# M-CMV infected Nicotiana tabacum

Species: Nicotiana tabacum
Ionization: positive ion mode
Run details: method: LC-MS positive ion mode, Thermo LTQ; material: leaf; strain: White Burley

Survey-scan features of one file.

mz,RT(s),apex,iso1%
289.1,138,4.0e4,-
342.1,138,1.9e4,-
298.2,138,5.0e4,30
192.1,138,3.2e4,-
92.2,138,2.6e4,-
261.2,138,1.5e4,-
338.2,138,1.4e4,-
265.2,139,3.6e4,-
270.2,139,2.0e4,-
236.1,139,1.7e4,-
433.3,139,2.7e4,24
264.1,139,1.9e4,-
366.2,139,1.3e4,-
308.2,140,3.0e4,-
456.2,140,2.5e4,32
310.4,140,1.9e4,-
351.5,140,1.9e4,-
664.5,140,1.4e4,43
550.4,140,4.4e4,31
442.1,141,7.1e4,11
177.1,141,1.7e4,-
378.2,141,1.7e4,-
336.2,141,1.5e4,-
392.3,141,6.9e4,24
383.3,141,2.9e4,-
352.2,141,2.2e4,-
312.1,141,2.2e4,-
238.1,141,1.5e4,-
342.2,141,4.4e4,21
473.1,141,2.7e4,37
354.2,141,1.9e4,-
374.3,141,1.6e4,-
301.1,142,6.7e4,-
599.6,142,4.2e4,39
349.4,142,1.5e4,-
407.5,142,1.9e4,-
129.1,142,1.5e4,-
176.1,143,5.9e4,-
323.2,143,5.5e4,-
407.7,143,2.0e4,-
252.2,143,1.8e4,-
329.2,143,1.7e4,36
121.0,143,1.4e4,-
117.0,143,2.2e4,-
138.1,144,1.9e4,-
263.2,144,1.3e4,-
162.1,144,2.3e4,-
446.0,144,2.2e4,35
144.1,144,1.8e4,-
231.2,144,1.8e4,-
440.0,144,1.3e4,-
152.1,144,7.3e4,-
195.2,144,6.7e4,-
224.1,144,2.1e4,-
294.2,144,1.7e4,-
334.8,145,2.2e4,-
230.1,145,2.1e4,-
502.1,145,1.8e4,41
668.7,145,1.4e4,32
260.0,145,2.6e4,-
340.3,145,2.2e4,-
323.7,145,1.8e4,-
335.2,146,1.3e4,-
415.5,146,1.3e4,-
468.4,146,5.3e4,42
416.2,146,1.9e4,39
284.2,147,2.5e4,-
291.3,147,2.4e4,-
287.0,147,1.9e4,-
504.0,147,1.4e4,-
222.1,147,1.3e4,-
151.1,147,6.4e4,-
172.1,147,2.7e4,-
189.1,147,2.6e4,-
112.0,147,1.3e4,-
482.5,148,4.1e4,-
297.0,148,1.5e4,-
664.5,148,1.5e4,49
377.4,148,5.4e4,33
296.0,148,3.9e4,-
584.3,148,2.4e4,14
370.7,148,1.4e4,-
454.0,148,1.3e4,-
371.2,149,6.0e4,-
725.9,149,5.4e4,20
292.4,149,4.9e4,-
182.0,149,4.2e4,-
193.1,149,2.2e4,-
685.1,149,1.4e4,60
389.5,150,6.0e4,24
304.1,150,5.6e4,-
310.2,150,5.1e4,21
583.7,150,4.0e4,31
85.0,150,3.6e4,-
272.3,150,2.8e4,-
242.2,150,2.2e4,-
307.5,150,1.5e4,-
446.1,150,3.1e4,36
274.2,150,2.0e4,-
263.3,150,1.8e4,-
262.3,151,4.8e4,-
400.6,151,2.2e4,-
330.3,151,2.1e4,-
416.3,151,1.9e4,-
333.3,151,1.5e4,-
315.2,151,1.4e4,-
227.1,151,7.3e4,-
145.9,151,4.9e4,-
496.5,151,4.6e4,-
276.0,151,4.6e4,19
145.1,151,4.6e4,-
497.5,151,2.7e4,28
226.2,151,2.3e4,-
334.5,151,2.2e4,-
275.3,151,2.1e4,-
173.1,151,2.0e4,-
392.1,152,3.0e4,-
377.3,152,2.6e4,-
370.2,152,2.4e4,-
285.2,152,1.4e4,-
353.2,152,1.3e4,-
200.9,152,4.5e4,-
355.1,152,3.6e4,-
356.1,152,2.6e4,-
299.4,152,2.1e4,-
244.2,152,1.8e4,-
490.3,152,1.4e4,-
413.2,153,2.7e4,23
92.2,153,2.3e4,-
281.2,153,2.2e4,-
314.3,153,2.0e4,-
317.3,153,2.7e4,-
482.4,153,1.9e4,-
323.2,154,6.8e4,-
218.1,154,2.5e4,-
354.1,154,2.1e4,-
381.3,154,2.1e4,-
425.9,154,1.5e4,-
334.9,154,1.4e4,-
268.1,154,1.6e4,-
232.1,154,2.5e4,-
426.2,154,2.2e4,-
127.1,154,1.6e4,-
357.4,154,1.4e4,-
293.3,154,1.3e4,-
183.1,155,1.6e4,-
360.9,155,1.4e4,-
584.3,155,1.4e4,-
86.2,155,1.8e4,-
389.8,156,3.1e4,-
119.0,156,2.1e4,-
162.1,156,1.7e4,-
370.0,157,5.3e4,-
252.1,157,3.2e4,-
258.2,157,2.8e4,-
377.2,157,2.6e4,-
143.1,157,2.1e4,-
228.2,157,1.6e4,-
257.2,157,1.4e4,-
213.3,157,6.6e4,-
219.1,157,6.0e4,-
215.1,157,4.0e4,-
483.8,157,3.5e4,-
179.1,157,3.3e4,-
251.1,157,3.0e4,-
227.2,157,3.0e4,-
296.2,157,3.0e4,-
229.0,157,2.9e4,-
250.3,157,1.9e4,-
238.1,157,1.3e4,-
631.3,157,4.2e4,33
450.2,157,3.4e4,-
403.4,157,3.0e4,-
225.1,157,2.3e4,-
395.1,157,1.6e4,-
241.2,157,1.5e4,-
221.1,158,4.4e4,-
545.1,158,3.9e4,39
240.2,158,3.6e4,-
284.2,158,3.4e4,-
222.2,158,1.8e4,-
271.0,158,1.5e4,-
357.3,158,1.4e4,-
290.9,158,5.1e4,-
300.0,158,4.6e4,-
306.4,158,3.5e4,-
220.1,158,2.8e4,-
449.9,158,2.6e4,-
285.1,158,1.9e4,-
364.1,158,1.9e4,-
286.3,158,1.7e4,-
365.2,158,1.6e4,-
581.2,158,1.5e4,57
328.2,158,1.5e4,-
330.3,158,1.4e4,-
515.6,158,1.3e4,-
290.1,158,1.3e4,-
190.2,159,7.0e4,-
427.1,159,4.3e4,-
425.9,159,3.3e4,-
